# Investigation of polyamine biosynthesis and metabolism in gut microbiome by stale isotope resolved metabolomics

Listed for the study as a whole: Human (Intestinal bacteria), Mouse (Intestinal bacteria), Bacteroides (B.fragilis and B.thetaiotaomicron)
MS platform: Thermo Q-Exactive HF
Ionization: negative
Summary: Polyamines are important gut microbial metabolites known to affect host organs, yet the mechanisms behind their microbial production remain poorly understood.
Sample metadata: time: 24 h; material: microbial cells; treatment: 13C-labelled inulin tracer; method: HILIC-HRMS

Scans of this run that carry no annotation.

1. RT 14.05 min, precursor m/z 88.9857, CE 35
56.9186 2
59.0118 2
60.9733 27
60.9911 100
73.9913 2
88.9857 66

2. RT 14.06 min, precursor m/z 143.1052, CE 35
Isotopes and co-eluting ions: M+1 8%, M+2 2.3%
59.0117 1
78.9978 2
83.0113 1
99.0428 1
99.0792 1
99.9235 4
100.0742 1
143.1053 100

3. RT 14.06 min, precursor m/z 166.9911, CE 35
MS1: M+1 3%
68.9936 100
69.9970 1
166.9911 6

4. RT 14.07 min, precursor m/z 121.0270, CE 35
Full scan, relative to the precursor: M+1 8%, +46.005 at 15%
93.0323 100
94.0356 6
121.0271 42

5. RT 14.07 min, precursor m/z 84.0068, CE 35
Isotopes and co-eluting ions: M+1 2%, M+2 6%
50.9670 81
63.0645 87
68.9974 100
80.0161 84

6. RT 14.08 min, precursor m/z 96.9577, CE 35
78.9568 100
96.9578 25

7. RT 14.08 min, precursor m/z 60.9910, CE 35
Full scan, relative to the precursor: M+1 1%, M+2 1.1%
60.9911 100

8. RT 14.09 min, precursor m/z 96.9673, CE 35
78.9568 100
96.9674 21

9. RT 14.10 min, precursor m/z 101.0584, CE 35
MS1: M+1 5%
56.9938 8
60.9911 3
101.0585 100

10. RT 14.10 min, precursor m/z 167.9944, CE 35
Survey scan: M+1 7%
68.9936 100
69.9969 3

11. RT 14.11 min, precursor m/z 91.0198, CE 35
59.9652 5
74.9886 100
75.9600 6
75.9882 4
91.0198 28

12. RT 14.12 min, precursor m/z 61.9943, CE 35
60.9911 100
61.9863 43

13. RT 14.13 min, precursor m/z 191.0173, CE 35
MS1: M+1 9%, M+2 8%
57.0326 6
73.0273 11
75.0430 6
85.0272 28
87.0065 40
111.0064 100
112.0099 7
120.0430 6
121.0270 4
129.0168 8
164.0335 3
165.0169 3
173.0072 2
191.0172 13

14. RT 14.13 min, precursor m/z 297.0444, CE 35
74.9884 4
89.0403 1
92.9989 4
149.0071 100
150.0069 7
223.0252 6
264.9821 57
265.9826 10
281.0136 29
282.0140 5
282.9931 10
283.9937 1
297.0446 93

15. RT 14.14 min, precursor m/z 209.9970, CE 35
68.9936 100
88.9854 12
90.9835 20
104.9934 38
112.9349 46
117.0076 14
121.0271 44
122.0224 14
138.9850 21
142.9901 22
166.0521 82
166.9916 49
170.9850 15

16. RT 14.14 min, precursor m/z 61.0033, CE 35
60.9911 100

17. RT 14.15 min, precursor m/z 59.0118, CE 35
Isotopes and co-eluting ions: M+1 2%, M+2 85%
57.9737 1
59.0118 100

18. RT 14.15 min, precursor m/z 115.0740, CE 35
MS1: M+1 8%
59.0118 1
71.0117 18
71.0482 1
83.0116 25
84.0150 1
115.0741 100

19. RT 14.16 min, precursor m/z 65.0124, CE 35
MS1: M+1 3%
63.9906 1
64.0046 1
65.0124 100

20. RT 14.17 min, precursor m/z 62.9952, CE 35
61.9863 100
62.9953 9

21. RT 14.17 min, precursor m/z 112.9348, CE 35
57.0325 2
68.9936 70
71.0480 2
79.9551 11
112.9349 100

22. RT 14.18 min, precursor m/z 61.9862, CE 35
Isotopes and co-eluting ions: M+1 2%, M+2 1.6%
56.9470 1
61.9863 100

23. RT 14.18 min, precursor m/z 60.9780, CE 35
60.9911 100

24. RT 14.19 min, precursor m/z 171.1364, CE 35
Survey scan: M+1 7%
78.9567 2
80.9629 3
88.9679 21
90.9836 5
96.9578 1
99.9234 1
127.0740 9
128.0775 1
171.1365 100

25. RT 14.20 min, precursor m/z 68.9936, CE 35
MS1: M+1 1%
68.0121 1
68.9936 100

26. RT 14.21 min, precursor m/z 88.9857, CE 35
54.0529 3
59.0118 5
60.9911 100
88.9857 53

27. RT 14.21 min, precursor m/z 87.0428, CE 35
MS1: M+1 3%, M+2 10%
74.9633 1
87.0429 100

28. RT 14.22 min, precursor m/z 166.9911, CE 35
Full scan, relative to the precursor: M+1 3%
68.9936 100
166.9910 6

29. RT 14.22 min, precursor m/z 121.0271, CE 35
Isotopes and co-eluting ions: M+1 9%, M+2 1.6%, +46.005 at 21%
93.0323 100
94.0356 6
121.0271 43

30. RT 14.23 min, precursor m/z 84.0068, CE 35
56.5648 77
72.8465 100

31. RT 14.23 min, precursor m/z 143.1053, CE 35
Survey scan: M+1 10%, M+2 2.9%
71.0113 1
78.9977 2
99.0430 1
99.9234 5
100.0746 1
141.1263 1
143.1053 100

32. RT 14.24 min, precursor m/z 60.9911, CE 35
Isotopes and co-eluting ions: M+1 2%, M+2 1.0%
60.9911 100

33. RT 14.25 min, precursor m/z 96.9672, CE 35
78.9568 100
96.9674 21

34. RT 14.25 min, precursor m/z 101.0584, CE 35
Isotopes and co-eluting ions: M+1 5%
56.9938 7
60.9910 2
101.0585 100

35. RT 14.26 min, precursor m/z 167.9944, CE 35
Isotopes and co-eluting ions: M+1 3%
68.9936 100
69.9969 3

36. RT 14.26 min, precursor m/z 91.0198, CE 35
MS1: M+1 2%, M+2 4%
59.9652 5
74.9886 100
75.9601 4
75.9881 4
91.0198 26

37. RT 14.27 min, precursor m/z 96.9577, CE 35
78.9568 100
96.9578 23

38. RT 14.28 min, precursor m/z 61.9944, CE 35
60.9911 100
61.9863 50

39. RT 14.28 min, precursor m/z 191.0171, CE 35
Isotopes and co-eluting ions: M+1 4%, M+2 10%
57.0325 5
73.0273 10
75.0429 6
85.0272 30
87.0065 47
111.0064 100
112.0095 5
120.0431 7
121.0270 6
129.0170 7
163.1104 3
173.0066 3
180.0407 4
191.0172 13

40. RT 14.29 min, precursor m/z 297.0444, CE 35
74.9886 3
89.0405 2
92.9990 4
149.0071 100
150.0067 8
223.0257 6
264.9822 52
265.9822 9
281.0134 30
282.0153 6
282.9925 11
283.9920 1
297.0445 100

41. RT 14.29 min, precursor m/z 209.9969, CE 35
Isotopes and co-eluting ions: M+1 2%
68.9936 75
78.0025 14
80.9627 54
97.8748 12
104.9931 57
112.9352 100
121.0270 30
138.9846 31
142.9908 19
166.0520 67
166.9901 20
170.9846 28

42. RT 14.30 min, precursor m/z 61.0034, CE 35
60.9911 100

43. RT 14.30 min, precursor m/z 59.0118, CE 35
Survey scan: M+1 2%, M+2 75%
57.9737 1
59.0118 100

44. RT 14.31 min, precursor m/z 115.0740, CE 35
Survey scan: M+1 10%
59.0119 2
71.0117 14
78.0864 1
83.0115 23
84.0151 1
93.9526 1
115.0740 100

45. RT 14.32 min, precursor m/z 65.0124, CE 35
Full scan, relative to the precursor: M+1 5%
63.9905 1
64.0046 1
65.0124 100

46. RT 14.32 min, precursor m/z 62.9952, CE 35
61.9863 100
62.9953 10

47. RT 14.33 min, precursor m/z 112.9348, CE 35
63.9601 1
68.9936 58
71.0479 2
79.9551 10
84.0193 1
95.9500 1
112.9349 100

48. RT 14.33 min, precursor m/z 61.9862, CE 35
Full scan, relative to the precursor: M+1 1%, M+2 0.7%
60.9911 100
61.9863 46

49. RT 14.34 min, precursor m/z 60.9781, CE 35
60.9911 100

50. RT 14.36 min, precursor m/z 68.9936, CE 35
68.0120 1
68.9936 100

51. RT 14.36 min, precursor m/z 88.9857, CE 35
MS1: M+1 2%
59.0118 4
60.9910 100
73.0092 4
88.9857 75

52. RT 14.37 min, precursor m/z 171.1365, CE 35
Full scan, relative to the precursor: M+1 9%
78.9567 1
88.9679 1
96.9576 1
127.0741 8
171.1365 100

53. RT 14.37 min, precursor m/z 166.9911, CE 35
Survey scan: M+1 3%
68.9936 100
69.9970 1
166.9914 6

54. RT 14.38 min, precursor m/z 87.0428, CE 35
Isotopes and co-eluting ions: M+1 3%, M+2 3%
85.9974 2
86.0229 1
87.0012 1
87.0063 2
87.0429 100
87.0634 1

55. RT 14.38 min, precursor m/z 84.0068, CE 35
56.9539 80
66.2479 87
68.1272 100
77.2650 83

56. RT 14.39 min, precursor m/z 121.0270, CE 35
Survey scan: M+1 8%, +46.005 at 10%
93.0323 100
94.0356 6
121.0271 43

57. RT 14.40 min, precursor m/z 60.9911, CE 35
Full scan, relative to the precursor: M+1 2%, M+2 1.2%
60.9911 100

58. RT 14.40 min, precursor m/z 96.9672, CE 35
78.9568 100
96.9674 20

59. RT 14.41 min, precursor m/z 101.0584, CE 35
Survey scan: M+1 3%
56.9938 8
60.9910 3
61.9863 1
101.0585 100

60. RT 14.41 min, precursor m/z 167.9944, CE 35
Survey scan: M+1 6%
68.9936 100
69.9969 3

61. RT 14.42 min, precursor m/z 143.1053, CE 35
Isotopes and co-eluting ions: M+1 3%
79.9552 1
83.0114 1
99.0430 1
99.9234 4
103.9851 1
126.0536 1
143.1053 100

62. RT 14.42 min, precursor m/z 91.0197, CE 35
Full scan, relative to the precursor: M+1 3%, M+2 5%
59.0117 1
59.9651 4
74.9886 100
75.9600 4
75.9881 4
91.0198 24

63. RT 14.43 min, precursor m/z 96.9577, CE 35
78.9568 100
96.9578 23

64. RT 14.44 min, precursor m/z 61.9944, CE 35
60.9911 100
61.9863 44

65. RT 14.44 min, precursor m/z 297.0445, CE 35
74.9884 3
92.9988 3
149.0071 100
150.0068 7
223.0252 5
264.9821 59
265.9825 11
281.0133 25
282.0133 3
282.9927 9
283.9926 1
297.0446 79

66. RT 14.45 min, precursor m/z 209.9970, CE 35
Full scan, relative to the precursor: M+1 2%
68.9936 33
80.9629 100
85.0272 18
104.9934 9
112.9348 41
121.0273 17
122.0223 6
138.9852 21
142.9901 9
166.0126 5
166.0520 26
166.9904 16
170.9847 7
191.9331 4

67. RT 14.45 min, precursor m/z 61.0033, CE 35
60.9911 100

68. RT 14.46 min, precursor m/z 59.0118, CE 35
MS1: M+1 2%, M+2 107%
57.9736 1
59.0118 100

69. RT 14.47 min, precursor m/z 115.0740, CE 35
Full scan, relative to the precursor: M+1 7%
71.0117 16
83.0116 25
84.0150 1
115.0741 100

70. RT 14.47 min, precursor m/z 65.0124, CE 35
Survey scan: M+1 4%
63.9906 1
64.0046 1
65.0124 100

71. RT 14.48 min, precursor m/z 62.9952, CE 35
61.9863 100
62.9953 10

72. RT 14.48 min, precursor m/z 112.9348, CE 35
57.0325 1
63.9602 1
68.9936 40
71.0479 1
79.9552 10
112.9349 100

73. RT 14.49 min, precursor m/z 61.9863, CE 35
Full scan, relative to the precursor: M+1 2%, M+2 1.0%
60.9911 100
61.9863 53

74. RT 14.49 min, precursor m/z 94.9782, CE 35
76.9678 68
77.9673 3
94.9783 100

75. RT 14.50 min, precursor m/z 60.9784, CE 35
60.9911 100

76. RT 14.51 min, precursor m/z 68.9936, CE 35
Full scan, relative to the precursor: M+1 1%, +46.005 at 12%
50.0017 1
68.9936 100

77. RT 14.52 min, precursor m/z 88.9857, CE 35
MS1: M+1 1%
52.9410 2
59.0117 6
60.9911 100
73.0093 3
88.9857 75

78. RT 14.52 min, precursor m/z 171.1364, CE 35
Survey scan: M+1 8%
78.9567 1
99.9235 1
127.0742 8
128.0774 1
171.1365 100

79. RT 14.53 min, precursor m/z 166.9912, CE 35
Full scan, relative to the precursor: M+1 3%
68.9936 100
166.9913 5

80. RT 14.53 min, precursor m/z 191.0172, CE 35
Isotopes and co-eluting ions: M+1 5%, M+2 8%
57.0326 5
73.0274 11
75.0430 7
85.0273 31
87.0065 46
111.0064 100
112.0096 7
120.0433 7
121.0271 7
129.0169 7
164.0331 3
173.0068 3
180.0404 3
191.0171 15

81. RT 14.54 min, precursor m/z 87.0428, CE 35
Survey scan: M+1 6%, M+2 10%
85.0067 1
87.0429 100

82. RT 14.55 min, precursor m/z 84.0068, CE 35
56.7340 100
59.5303 91

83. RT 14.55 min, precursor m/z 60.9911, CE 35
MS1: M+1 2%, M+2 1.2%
60.9911 100

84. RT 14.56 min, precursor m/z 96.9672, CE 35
78.9568 100
96.9674 19

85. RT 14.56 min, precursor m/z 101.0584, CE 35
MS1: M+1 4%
56.9938 7
60.9911 3
61.9862 1
101.0585 100

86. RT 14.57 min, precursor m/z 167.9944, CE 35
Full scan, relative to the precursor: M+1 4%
68.9936 100
69.9969 3

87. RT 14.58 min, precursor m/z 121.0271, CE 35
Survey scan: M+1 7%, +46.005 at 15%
93.0323 100
94.0356 6
121.0271 38

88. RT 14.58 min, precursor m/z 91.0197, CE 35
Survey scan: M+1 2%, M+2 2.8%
59.9653 6
74.9886 100
75.9599 5
75.9881 4
91.0198 28

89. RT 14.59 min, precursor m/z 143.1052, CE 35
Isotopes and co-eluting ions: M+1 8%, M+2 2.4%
58.0280 1
78.9979 1
79.9550 2
80.9931 1
83.0115 1
87.9901 1
99.0429 1
99.9234 4
125.0585 1
143.1053 100

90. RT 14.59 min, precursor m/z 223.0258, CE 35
74.9884 3
92.9990 6
149.0070 4
206.9944 3
223.0259 100

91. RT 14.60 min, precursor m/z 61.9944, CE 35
60.9911 100
61.9863 44
